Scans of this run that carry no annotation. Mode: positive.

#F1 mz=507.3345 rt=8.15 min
104.1066:49|106.0731:11|124.9990:34|184.0720:62|243.1490:11|357.2250:7|367.3152:25|368.3123:7|421.3267:9|436.1328:12|447.2860:7|456.7598:11|461.2294:12|505.2844:8|505.3127:15|505.3785:15|505.7687:10|507.3280:100

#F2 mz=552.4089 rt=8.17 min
76.9284:8|104.1079:18|124.9960:6|128.0666:8|161.1267:6|177.1645:7|178.9718:7|184.0726:100|185.0753:7|217.1025:6|251.1258:5|295.1523:10|340.1616:8|371.2336:7|457.2663:13|507.3479:6|510.3927:8|527.7781:9|532.3737:8|532.6230:7|533.3906:5|534.4033:5|550.2629:5|550.3844:43|550.8512:11|552.4022:76

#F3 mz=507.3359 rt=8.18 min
76.9895:11|104.1073:100|105.0676:17|105.1153:7|125.0011:29|126.1004:13|166.0625:12|184.0735:63|223.9211:11|352.1460:11|355.1267:11|367.3230:23|403.3398:11|420.7545:10|428.9200:13|440.2308:8|467.7191:10|504.3033:13|504.3658:10|504.4166:16|504.8074:8|505.3539:14

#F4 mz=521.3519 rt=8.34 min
104.1084:8|105.0688:6|115.1193:4|121.0678:3|142.0596:3|161.0418:3|171.0630:4|175.1165:5|184.0746:14|185.0733:4|200.1002:6|212.1135:3|212.1841:5|291.1210:4|313.2752:4|342.2854:6|381.1827:7|421.2170:5|445.1596:5|466.2581:3|502.8194:4|518.2522:4|518.3151:3|518.4047:23|519.2094:7|519.3105:6|519.4098:17|521.3447:100

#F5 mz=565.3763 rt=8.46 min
134.0938:8|183.1146:8|184.0738:10|208.0879:8|274.1518:8|301.6978:10|327.1434:9|348.1984:8|430.8551:8|494.2368:8|504.3103:9|562.4088:10|563.3750:5|563.8596:6|565.3693:100

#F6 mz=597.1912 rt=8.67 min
105.0717:10|163.0721:11|184.0709:18|221.2278:11|468.1288:40|469.1244:26|470.1236:18|471.1249:10|482.1463:24|484.1393:12|485.1432:17|486.1440:16|495.1360:14|496.1574:15|497.0609:10|497.1674:38|498.1629:17|499.1591:22|500.1627:10|501.1557:9|509.1327:9|510.1428:9|523.1641:9|551.1769:15|552.1727:11|553.1774:11|568.1470:27|569.1861:52|570.1448:17|570.1874:25|571.1827:28|572.1791:14|573.1851:10|584.1589:11|595.4587:9|597.1830:100

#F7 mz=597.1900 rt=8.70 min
467.1202:26|468.1276:43|470.1247:19|481.1261:10|482.1441:18|483.1357:11|484.1403:16|485.1417:16|486.1399:11|495.1498:26|496.1593:26|497.1615:36|498.1601:20|499.1567:16|500.1646:15|501.1723:10|523.1614:9|535.1459:12|537.1558:9|540.1690:12|551.1770:43|552.1845:10|553.1787:19|553.2938:8|554.1713:20|555.1723:9|556.1647:9|568.1441:16|569.1896:47|570.1403:23|570.1543:20|570.1915:18|571.1841:28|573.1801:10|595.4511:11|597.1815:100

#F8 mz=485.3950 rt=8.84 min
105.0686:57|119.0788:55|135.0946:58|148.1075:47|169.0972:57|184.0728:100|213.1248:59|293.1684:53|298.1314:40|303.2141:52|338.2504:55|349.1887:57|360.2950:42|364.2431:37|381.3261:39|382.3253:40|443.3275:37|466.3918:45|467.1125:59|468.3054:39|482.2893:43|482.3839:38|483.3090:37|483.4199:47|483.7988:57

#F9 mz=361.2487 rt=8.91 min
100.9369:5|102.9518:6|104.9672:12|105.0721:4|119.0899:5|122.9804:10|191.0700:4|213.0906:4|224.0522:7|268.3023:7|290.2854:7|302.2086:6|317.1721:4|359.1786:5|361.2454:100

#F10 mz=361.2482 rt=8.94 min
102.9502:12|104.9683:17|105.0676:4|121.0993:6|122.9798:7|141.9929:7|268.3099:5|302.2224:6|317.1781:7|359.3641:4|361.2449:100

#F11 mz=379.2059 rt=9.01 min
105.0698:8|215.1228:6|221.1353:4|251.0494:4|303.1773:4|308.3134:4|371.1937:6|377.1118:4|377.1797:8|377.2441:6|377.3863:18|379.2025:100

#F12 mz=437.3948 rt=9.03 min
105.0699:24|137.1015:5|149.1361:5|160.1126:4|184.0714:17|186.0862:6|231.0521:5|236.1297:6|263.2449:7|282.2209:7|285.1838:4|320.7028:7|333.1751:5|333.3304:5|333.7107:6|363.8858:7|367.3095:9|368.3195:8|369.2852:6|379.2012:6|381.6746:6|434.3870:5|435.2713:7|435.3922:5|437.3894:100

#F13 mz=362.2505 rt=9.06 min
104.9673:54|163.1544:37|249.0898:36|268.2917:34|342.0570:34|360.2406:31|362.2475:100

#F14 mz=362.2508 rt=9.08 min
102.9531:12|104.9699:40|122.9773:14|268.3062:25|287.0601:17|342.6573:20|360.2267:23|360.3601:24|362.2457:100

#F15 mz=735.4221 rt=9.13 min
103.0816:9|122.0971:8|124.9966:13|184.0734:60|231.1235:8|233.0869:8|279.1838:7|287.1304:8|357.2215:6|379.2025:100|380.2108:12|387.2263:9|478.3120:9|493.2324:8|584.9138:8|592.4006:6|602.2159:9|620.2828:5|714.4897:10|716.6923:9|717.5322:7|731.8713:12|733.4244:6|733.4840:7|735.4185:7

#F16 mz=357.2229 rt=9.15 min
104.9688:3|119.0866:2|175.0155:100|176.0177:7|177.0146:2|193.0293:5|199.0615:3|203.0464:13|204.0419:5|205.1271:2|231.0781:12|243.1028:5|301.1588:5|302.0910:3|329.1877:23|330.1887:3|355.2168:3|355.2799:4|357.2206:33

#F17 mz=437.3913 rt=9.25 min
105.0693:20|107.0862:6|125.0000:6|129.1008:16|144.0787:10|179.1048:7|184.0762:17|224.1296:6|310.3443:5|311.1897:7|333.3328:6|334.3272:6|336.2579:7|367.3158:9|368.3063:4|395.3038:7|417.2274:7|434.3638:10|435.2776:11|435.3746:20|435.4302:18|437.3862:100

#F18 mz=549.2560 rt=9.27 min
105.0725:13|111.0390:12|115.0445:8|121.1036:12|124.9973:7|166.0543:8|184.0708:15|188.9706:7|192.1414:7|194.9974:11|206.0297:8|269.0272:8|303.1507:8|362.7415:7|380.2155:8|419.1825:9|419.2285:9|421.2364:10|433.1971:13|449.2237:8|461.1930:8|462.1973:12|476.2197:13|477.2241:9|489.0892:9|493.2625:19|494.2629:11|506.2228:9|521.2544:37|522.2580:16|533.2770:18|534.2747:12|546.4352:11|547.3409:9|547.4361:10|549.2488:100

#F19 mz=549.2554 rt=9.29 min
105.0646:9|111.0403:10|131.9282:6|173.1350:6|184.0702:17|186.0838:6|194.9970:6|225.1341:6|269.0351:10|293.1775:7|314.1660:6|379.2468:6|420.2265:11|421.2369:23|433.2067:16|434.2101:13|437.2113:6|447.2171:8|448.2251:9|449.2269:11|461.2027:18|475.2102:8|492.2053:8|493.2539:41|494.2628:12|503.2339:10|521.2541:58|522.2543:20|523.2670:8|524.2670:7|533.2750:12|543.3621:6|546.3238:9|546.4315:11|546.9088:7|549.2493:100

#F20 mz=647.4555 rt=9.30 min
163.0746:7|165.1459:7|184.0732:5|269.1662:5|414.2529:7|542.8013:7|644.5562:8|644.8978:6|645.2827:5|645.4362:8|647.4466:100

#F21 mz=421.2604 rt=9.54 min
105.0704:27|149.0220:14|153.0149:21|153.0567:10|171.1377:100|172.1395:12|184.0776:16|243.0656:14|261.1440:15|289.0647:14|318.3215:21|338.2278:18|385.3571:12|419.2588:14

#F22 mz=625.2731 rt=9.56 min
184.0757:4|286.1439:2|407.2224:3|420.2372:4|421.2333:5|423.2366:4|431.2174:3|451.2136:6|452.2179:3|465.2287:9|466.2349:12|467.2429:6|476.2559:3|478.2719:3|492.2191:4|493.2605:7|494.2641:8|495.8019:3|503.2429:8|504.2484:8|509.2292:4|510.2214:3|521.2525:7|522.2549:6|523.2334:5|537.2445:4|538.2576:18|539.2604:11|547.2266:6|548.2385:3|565.2450:15|566.2524:10|581.2800:5|607.2574:4|622.4727:4|625.2648:100

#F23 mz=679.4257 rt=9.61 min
105.0676:6|136.0626:9|145.0599:6|151.0785:7|183.9978:9|184.0719:35|185.0758:11|186.1488:8|207.0643:10|218.2640:8|281.1319:6|293.1246:6|309.1276:8|320.6853:8|337.1444:6|361.3185:8|374.2585:5|378.2247:10|435.1981:5|641.3572:7|658.2900:5|659.4209:5|662.4840:11|676.3784:5|676.5115:10|677.4436:16|677.5347:8|679.4156:100

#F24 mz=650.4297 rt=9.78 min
113.0585:7|133.0854:9|177.1087:5|184.0777:10|187.1106:5|221.1366:6|265.1651:6|314.3171:7|324.2242:6|335.2186:100|336.2222:18|377.2877:4|421.2795:4|487.2652:6|513.1142:7|583.7449:6|611.3338:5|618.3008:5|619.4578:6|630.5321:6|636.4386:8|637.2538:4|639.4349:5|647.4314:10|647.5065:6|647.5460:11|647.9416:16|648.3511:4|648.4451:12

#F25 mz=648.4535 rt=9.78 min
102.0681:4|133.0840:8|142.0875:4|184.0706:5|199.1258:4|223.0954:5|265.1679:5|289.1523:4|335.2184:100|336.2211:24|421.2534:3|433.4375:4|515.1073:4|538.3292:5|586.3124:3|595.2807:4|627.2608:2|628.3438:2|631.5793:5|632.2142:4|640.4294:3|645.4680:9|645.9368:4|646.4722:6|648.4461:11

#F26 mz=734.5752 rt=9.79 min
153.0531:5|163.0743:7|171.0612:8|184.0741:45|227.1216:6|253.0664:8|292.2243:7|335.2126:6|341.1577:5|361.2193:6|362.2338:11|384.2124:6|421.2552:100|421.3275:9|422.2621:14|423.2592:11|437.2958:5|576.3209:7|712.3517:4|725.9427:7|731.3641:5|731.5872:5

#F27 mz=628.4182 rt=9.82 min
112.0418:32|117.0959:34|133.0892:66|166.0930:31|173.1289:28|184.0739:52|186.1242:31|191.0680:34|201.1504:34|215.1420:29|221.1359:52|225.1074:33|273.1787:27|274.1843:45|283.1732:29|309.1907:28|313.1713:28|313.2040:29|329.2433:55|331.2074:29|333.1958:45|339.1906:31|348.2126:34|380.2741:34|456.7992:34|554.8331:34|562.1570:45|612.4108:36|613.4221:44|620.4296:32|625.3162:37|625.4145:40|625.9295:77|626.4433:100|626.5064:58|626.7947:29

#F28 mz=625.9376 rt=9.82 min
111.1175:41|133.0789:39|144.0766:44|145.1049:39|177.1180:84|184.0718:58|213.1238:41|221.1400:35|268.1714:42|269.1037:38|273.1920:44|279.2592:43|287.1798:32|295.2311:27|313.1659:53|317.7118:37|329.2323:31|365.9763:42|366.2655:58|443.2960:27|445.7179:36|447.2930:27|511.2422:26|557.7583:36|562.1415:27|583.3979:36|609.4206:46|611.4189:39|617.9106:56|619.3442:27|622.3667:34|622.4989:27|623.3668:100|623.9446:34|624.3228:35|624.3931:88

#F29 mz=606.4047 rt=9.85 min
102.0635:22|124.0796:40|133.0869:55|144.0781:36|177.1121:23|178.1193:19|181.0185:22|184.0757:44|287.1711:21|295.1552:19|297.1725:22|311.2599:19|333.1878:25|335.2190:66|335.2626:19|407.4325:23|483.4497:22|494.4589:18|513.2391:18|514.2510:29|515.2385:22|521.2488:20|531.2337:55|532.2369:39|548.3526:25|559.2361:44|560.2413:18|567.4141:31|573.4798:22|577.2520:20|591.2641:100|592.2657:21|595.4052:49|603.4029:22|603.9169:28|604.4198:66

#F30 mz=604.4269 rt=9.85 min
133.0920:35|155.0998:75|184.0715:100|221.1318:37|257.1040:52|284.1324:53|295.1108:38|309.1681:69|325.2184:40|332.2039:49|333.1953:35|335.2189:74|357.3474:31|377.2075:30|428.2963:52|481.3038:38|508.9609:49|531.2473:50|559.2397:52|584.4052:32|585.4771:51|592.9278:49|595.4016:44|595.9191:87|596.3885:84|602.4324:31

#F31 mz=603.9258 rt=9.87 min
102.0653:75|105.0685:56|133.0849:91|144.0777:57|153.0934:39|155.0994:36|166.0957:42|177.1122:100|181.0764:48|184.0729:67|186.1432:42|199.1218:35|221.1373:63|246.0323:42|265.1598:42|291.2290:42|335.2139:56|377.2173:38|388.2771:54|401.3010:54|407.2230:40|409.1477:38|409.2668:48|483.2653:38|502.3458:49|543.3652:52|568.4415:44|587.4418:44|589.4528:38|595.4031:73|595.9175:32|596.4125:39|601.3236:38|601.4635:62|601.9331:58|602.3494:55

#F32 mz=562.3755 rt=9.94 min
105.0686:6|111.0729:4|133.0864:11|166.0849:5|175.0969:4|177.1127:10|184.0744:13|188.1079:5|199.1235:10|235.1505:4|263.1064:4|266.2437:5|282.0981:6|327.1574:6|327.2115:4|344.2643:5|357.2227:10|396.1870:5|397.2383:4|397.2821:5|439.2531:7|450.7769:4|491.2475:5|501.4025:5|519.3151:4|550.2484:4|551.8743:6|552.3738:5|559.3371:4|559.3778:12|559.4789:5|559.8943:6|560.3844:21|560.4958:4|562.3679:100

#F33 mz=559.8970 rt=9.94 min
95.9504:49|133.0925:32|138.9852:61|177.1096:32|199.1263:48|221.1430:46|239.1287:50|243.1559:50|265.1626:87|286.1860:34|344.7564:59|373.1795:54|427.2857:40|439.2546:56|475.2772:60|501.5984:49|545.4331:33|551.3744:73|551.8738:59|555.6235:50|556.4482:56|557.3610:52|557.4251:90|557.4848:79|557.8474:32|557.8871:77|559.8888:100

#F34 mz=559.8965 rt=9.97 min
106.0510:42|177.1174:47|184.0713:60|221.1419:49|265.1581:47|292.1337:42|305.1442:28|344.1356:44|419.2314:43|438.1805:44|439.7558:36|440.2437:50|471.3008:32|515.3786:31|539.3946:41|548.9068:52|551.3766:86|551.8781:37|552.3830:70|556.1621:31|557.3996:79|557.8391:57|559.8912:100

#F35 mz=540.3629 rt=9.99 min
77.0751:7|105.0694:16|133.0882:11|144.0814:6|171.1139:5|177.1098:10|184.0715:8|187.9660:6|199.1234:8|210.1188:6|221.1372:5|230.1253:5|237.0958:5|264.2695:6|283.2654:5|342.7786:7|366.2769:9|377.2204:6|380.1924:6|450.4413:8|525.3073:6|529.3749:10|529.8643:9|537.8752:9|538.2748:6|538.3209:5|538.3693:5|538.4664:8|540.3578:100

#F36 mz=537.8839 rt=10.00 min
111.0714:74|146.1104:52|166.0725:48|170.2037:48|177.1129:53|184.0679:45|190.1208:57|199.1307:51|210.1064:52|221.1363:47|232.1347:53|243.1551:41|254.1441:48|265.1625:79|295.0823:46|298.1206:42|298.6858:61|417.2429:48|471.3169:35|529.3724:81|529.8687:78|530.3735:46|535.2841:36|535.4128:100|536.2889:41|536.3327:53|536.3699:37|537.8801:58

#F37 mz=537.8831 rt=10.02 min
102.0653:37|125.1306:41|133.0882:100|144.0769:75|177.1138:37|184.0737:64|210.1173:47|213.0710:40|276.7979:42|283.2659:34|298.1683:67|351.2637:33|364.1817:40|366.2652:36|373.2590:40|417.2229:35|425.2138:44|466.4073:32|476.3082:40|517.3411:35|523.2638:58|523.5869:51|529.3641:83|529.8643:32|530.8591:34|535.3290:41|535.9021:36|536.2573:43|536.3417:44

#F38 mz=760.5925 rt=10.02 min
105.0677:12|135.1107:8|184.0726:100|185.0790:6|254.2129:8|302.1971:5|314.1739:6|430.2921:8|462.2753:8|491.0785:8|507.3771:9|572.4767:7|597.3475:7|723.3832:9|757.3831:8|757.4915:7|757.5899:8|758.4876:8|758.5662:5|760.5834:58

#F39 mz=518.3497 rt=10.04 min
103.0773:10|105.0707:9|111.0460:9|133.0854:18|144.0829:9|167.0756:8|177.1134:9|184.0760:19|193.0837:7|211.0988:7|213.0748:8|220.1269:8|248.1889:8|265.1633:10|271.1700:9|277.0872:7|283.2563:15|313.3185:10|320.1580:9|326.2540:9|349.1623:11|377.2123:12|419.2783:13|457.3250:14|460.2965:9|481.4072:8|487.3350:9|494.3230:10|499.3525:8|507.3530:12|515.3520:17|515.3940:14|516.3245:17|516.3653:14|516.4008:26|518.3425:100

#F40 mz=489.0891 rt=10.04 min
105.0686:9|133.0863:8|149.0238:100|150.0260:22|151.0308:8|172.9555:12|173.0788:11|174.9514:7|184.0736:5|205.0904:7|299.1255:7|313.2758:6|417.0229:11|418.0273:6|419.0178:7|421.0172:6|421.2557:8|445.3849:8|473.3547:7|486.4026:8|487.2462:8|487.3145:10|487.4032:46|487.4809:6|489.0858:29

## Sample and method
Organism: Cyanobacteria
MS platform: maXis
Preparation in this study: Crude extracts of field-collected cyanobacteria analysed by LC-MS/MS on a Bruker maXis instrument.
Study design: A crude extract library of field-collected marine cyanobacteria from Panama and the Red Sea, profiled by LC-MS/MS for natural product discovery. Each run is a different field collection, with no designed comparison between groups.
Run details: method: maXis LC-MS/MS; material: field-collected marine cyanobacteria crude extract
Title: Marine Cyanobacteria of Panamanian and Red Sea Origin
